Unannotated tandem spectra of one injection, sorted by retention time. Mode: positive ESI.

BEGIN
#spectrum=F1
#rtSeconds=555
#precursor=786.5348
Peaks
81.0316[19],
124.0071[17],
124.0852[100],
190.9017[22],
282.8178[16],
284.8168[37],
285.8163[23],
289.1195[17],
289.7181[26],
337.8125[19],
354.8140[17],
381.2892[25],
403.7364[17],
420.7607[18],
452.7321[18],
480.7402[16],
509.4491[18],
545.4109[20],
638.5842[17],
650.2870[18],
650.6724[21],
677.4998[20],
685.4370[35],
717.6516[19],
720.1675[28],
738.8092[17],
783.8766[21],
784.1958[25]
END

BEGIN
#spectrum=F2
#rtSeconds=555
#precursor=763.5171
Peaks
98.0706[63],
100.0859[43],
101.0721[100],
157.1032[39],
158.9600[34],
184.0669[28],
184.8932[36],
190.9126[30],
215.1461[44],
218.9564[42],
226.9409[38],
302.8225[35],
327.0837[30],
331.2133[37],
342.2185[35],
343.0096[36],
382.9639[30],
422.4382[37],
423.7753[34],
495.3199[46],
558.2198[33],
563.0540[29],
578.5991[33],
625.2264[31],
664.3184[34],
664.4533[33],
761.5571[42],
763.5244[58]
END

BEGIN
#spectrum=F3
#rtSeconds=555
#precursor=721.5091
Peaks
132.9927[30],
190.8999[33],
191.9000[29],
209.9180[34],
210.0159[33],
226.9529[30],
265.9128[36],
326.9075[36],
352.8059[28],
361.2309[29],
384.7611[35],
388.8647[29],
439.2074[39],
488.8770[27],
489.7874[29],
495.2633[44],
551.3228[34],
553.6404[32],
554.8994[28],
556.3661[34],
584.6832[26],
608.4011[28],
663.4566[52],
664.4534[56],
718.6528[26],
719.5002[36],
719.6178[31],
721.5059[100]
END

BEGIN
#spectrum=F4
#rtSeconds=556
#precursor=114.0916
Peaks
111.0131[43],
114.0904[100]
END

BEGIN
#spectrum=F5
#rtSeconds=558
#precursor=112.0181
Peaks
94.9778[72],
97.0082[100],
98.0085[77],
100.0183[94],
102.1308[57],
109.0176[65],
112.0186[63]
END

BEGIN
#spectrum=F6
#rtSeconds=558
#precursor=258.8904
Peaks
90.9754[100],
99.1157[33],
135.0640[33],
135.1264[33],
203.0651[26],
207.2250[14],
219.9282[23],
230.8870[14],
240.1736[19],
240.9073[20],
253.9079[34]
END

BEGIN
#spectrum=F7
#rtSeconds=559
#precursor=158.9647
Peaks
90.0979[13],
90.9785[100],
141.9466[24]
END

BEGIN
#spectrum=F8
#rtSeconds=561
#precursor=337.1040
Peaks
111.1158[28],
168.0399[36],
180.2251[4],
184.8879[28],
200.8588[30],
215.0880[31],
224.9718[32],
297.3199[33],
309.1586[49],
337.1048[100]
END

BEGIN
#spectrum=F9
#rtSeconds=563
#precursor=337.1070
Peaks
168.0366[35],
179.1139[37],
180.9143[27],
190.9018[22],
191.8974[27],
198.8578[28],
240.2323[31],
321.3369[45],
337.1085[100]
END

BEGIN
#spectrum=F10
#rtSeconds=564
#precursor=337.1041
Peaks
151.0992[13],
168.0414[18],
184.8903[25],
190.0591[29],
190.9014[14],
197.0925[30],
262.2040[18],
281.1768[24],
302.2275[14],
308.9065[15],
310.1656[7],
319.1611[26],
337.1047[100]
END

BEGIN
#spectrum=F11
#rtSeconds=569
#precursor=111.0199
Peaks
78.9991[45],
88.0015[75],
88.0641[24],
89.0988[35],
97.0113[76],
98.0223[100],
98.9634[83],
100.0090[73],
104.0727[27],
106.1209[73],
108.8890[11],
109.0229[80]
END

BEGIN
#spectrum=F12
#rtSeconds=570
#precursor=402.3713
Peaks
82.9469[40],
150.0903[58],
168.0391[100],
190.9073[29],
223.1566[43],
230.9990[34],
275.8228[29],
314.7554[22],
328.8264[28],
335.8643[23],
349.2380[31],
376.8228[34],
382.4547[14],
383.3377[33],
400.3206[43],
402.3719[88]
END

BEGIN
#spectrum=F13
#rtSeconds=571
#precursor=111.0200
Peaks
98.0103[21],
99.9783[13],
100.0261[36],
102.0342[16],
102.9499[54],
106.0175[100],
108.9697[42],
109.0200[73]
END

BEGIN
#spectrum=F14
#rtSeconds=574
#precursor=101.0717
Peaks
84.9467[31],
88.9992[31],
97.2836[32],
101.0703[100]
END

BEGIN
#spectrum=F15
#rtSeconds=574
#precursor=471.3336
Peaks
80.9528[75],
101.1007[94],
138.9030[61],
148.9347[85],
158.9775[43],
184.8904[50],
200.9572[64],
218.9210[68],
243.9375[56],
252.9299[46],
261.1172[97],
267.1037[50],
282.8161[76],
284.8158[64],
288.8489[75],
302.8432[72],
305.8291[44],
305.8535[54],
310.8348[50],
356.0205[67],
358.7678[33],
401.8091[67],
402.2196[50],
426.8212[82],
442.2194[93],
468.5612[100],
469.3377[67],
469.3809[51]
END

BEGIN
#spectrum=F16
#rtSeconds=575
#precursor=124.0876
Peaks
79.9775[4],
105.9510[5],
114.9050[6],
124.0880[100]
END

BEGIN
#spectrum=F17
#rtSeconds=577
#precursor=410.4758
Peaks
107.0463[83],
162.9051[73],
190.9068[80],
216.9221[94],
218.9208[58],
242.9013[73],
283.2003[58],
284.9057[100],
291.9992[65],
324.3171[63],
327.1839[61],
343.9855[13],
344.1735[21],
345.1922[66],
348.9067[97],
354.8021[32],
362.7925[66],
367.0420[54],
385.2308[75],
389.3033[48],
390.1942[61],
391.3141[48],
406.0918[35]
END

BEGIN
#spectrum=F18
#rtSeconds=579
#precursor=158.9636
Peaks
90.9769[100],
92.5005[24],
141.9249[35]
END

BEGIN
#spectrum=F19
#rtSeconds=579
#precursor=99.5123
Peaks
88.0043[82],
89.0011[100]
END

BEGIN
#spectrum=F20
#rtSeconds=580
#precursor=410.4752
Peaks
184.0076[22],
184.8904[29],
190.9098[16],
195.1216[11],
210.9214[22],
226.9498[23],
243.9530[35],
252.8825[17],
280.0115[16],
342.7923[26],
342.9469[9],
344.8714[19],
356.8313[19],
364.3243[16],
389.8924[23],
390.7407[18],
408.3669[20],
408.4553[21],
410.4699[100]
END

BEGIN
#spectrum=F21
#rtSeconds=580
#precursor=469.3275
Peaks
115.1116[63],
184.8904[71],
216.9197[76],
217.9222[52],
219.9311[51],
232.8910[37],
233.2309[35],
276.8370[42],
282.8295[44],
285.8162[52],
287.0812[43],
287.1756[100],
295.0820[40],
295.9466[62],
298.1463[52],
305.1378[51],
312.8253[51],
325.1307[58],
333.7070[36],
339.7845[47],
344.1740[63],
384.8880[36],
401.7574[42],
406.0643[53],
410.9702[52],
425.3850[54],
466.5319[48],
467.5368[93]
END

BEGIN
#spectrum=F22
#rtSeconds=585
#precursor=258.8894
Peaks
90.9770[100],
225.1086[19],
243.1370[18],
257.1362[21],
257.1777[23],
257.2701[21]
END

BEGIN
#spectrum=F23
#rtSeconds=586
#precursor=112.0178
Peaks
97.0073[92],
107.0134[77],
109.0192[100]
END

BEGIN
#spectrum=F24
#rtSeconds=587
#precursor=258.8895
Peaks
90.9779[100],
157.0958[7],
167.0818[20],
190.0237[17],
190.1471[5],
190.2156[4],
190.9099[11],
191.8863[21],
200.8700[25],
230.8992[16],
233.9025[5],
235.8929[20],
252.0582[15],
257.0887[14],
257.1385[26],
257.1875[21]
END

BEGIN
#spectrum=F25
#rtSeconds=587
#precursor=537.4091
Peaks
97.1033[15],
98.9199[13],
175.0952[13],
184.8932[15],
185.8866[16],
189.1642[17],
269.7192[18],
282.2849[11],
285.8021[10],
295.8989[18],
297.0970[12],
303.8267[14],
305.0650[14],
307.9712[14],
326.8860[13],
333.8997[14],
338.0025[16],
343.7759[11],
352.7985[11],
412.8183[11],
423.8000[19],
444.8112[15],
499.3855[11],
501.5514[12],
535.2862[14],
535.4610[14],
535.5028[11],
537.4093[100]
END

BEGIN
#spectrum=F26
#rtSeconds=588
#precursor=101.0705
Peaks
101.0739[100],
101.2630[9]
END

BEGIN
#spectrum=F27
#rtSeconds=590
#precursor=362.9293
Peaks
80.9448[30],
90.9095[6],
90.9910[19],
133.0803[11],
158.9646[100],
159.0031[14],
159.0257[11],
179.0904[24],
203.1790[20],
217.0404[20],
226.7888[18],
226.9519[81],
226.9775[32],
228.9014[24],
296.8667[23],
297.0635[24],
358.8029[11],
361.1376[11],
361.2282[21]
END

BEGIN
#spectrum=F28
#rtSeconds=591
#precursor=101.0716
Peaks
100.5059[44],
100.9568[15],
101.0703[100]
END

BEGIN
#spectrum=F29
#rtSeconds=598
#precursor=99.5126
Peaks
79.0181[30],
87.0044[13],
88.0042[41],
88.0227[66],
89.0010[16],
94.9447[7],
96.0106[11],
96.9798[7],
97.0097[100],
97.0276[57],
98.0077[45]
END

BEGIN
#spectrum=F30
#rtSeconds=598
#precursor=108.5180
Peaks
76.9730[10],
86.0071[14],
87.0056[14],
88.0228[12],
89.0053[17],
90.9489[14],
95.8651[10],
96.0103[43],
96.9465[7],
97.0078[33],
98.0135[100],
99.9465[13],
100.0121[14],
104.0035[14],
105.0054[13],
106.0182[13],
107.0010[12]
END

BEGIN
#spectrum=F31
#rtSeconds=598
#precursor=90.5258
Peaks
78.9282[5],
79.0172[40],
79.0325[6],
81.0171[4],
87.0018[8],
88.0029[12],
88.0229[100],
89.0010[7],
89.0197[10]
END

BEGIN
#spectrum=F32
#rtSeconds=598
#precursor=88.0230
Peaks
74.9356[32],
78.9954[26],
79.0180[23],
88.0262[100]
END

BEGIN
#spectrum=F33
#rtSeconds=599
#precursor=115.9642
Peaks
97.9965[71],
98.9612[56],
106.0817[95],
113.0201[100],
114.0453[95]
END

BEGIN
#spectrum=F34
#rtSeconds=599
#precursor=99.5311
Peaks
74.9357[11],
79.0167[33],
87.0030[27],
88.0043[26],
88.0221[98],
88.9998[19],
91.0273[11],
92.0021[11],
96.0092[21],
97.0086[100],
97.0276[55],
98.0061[42],
98.0298[12]
END

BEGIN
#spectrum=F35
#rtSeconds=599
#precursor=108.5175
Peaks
77.9966[21],
86.0051[20],
87.0036[100],
88.8884[9],
89.9604[24],
90.9473[84],
95.0124[27],
95.0318[23],
96.0102[98],
98.0128[93],
99.0125[17],
99.1213[10],
99.9523[29],
100.0100[22],
101.0145[32],
105.0143[20]
END

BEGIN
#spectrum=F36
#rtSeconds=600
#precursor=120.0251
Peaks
76.9328[21],
79.0200[20],
83.9308[15],
84.9575[100],
84.9735[22],
91.0170[16],
96.9424[17],
99.0145[26],
100.0100[27],
101.9417[19],
102.0140[19],
102.9742[18],
105.0134[20],
106.0324[15],
106.9412[24],
109.0422[11],
111.0190[5],
113.0051[5],
113.9645[15],
114.9812[18],
116.9571[29],
118.0194[23],
120.0266[11]
END

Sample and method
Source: Homo sapiens
Acquired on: maXis
Sample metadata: material: skin swab; clinical group: healthy; extract: ethanol-water (1:1); method: C18 reverse phase, ESI positive, maXis
Dataset: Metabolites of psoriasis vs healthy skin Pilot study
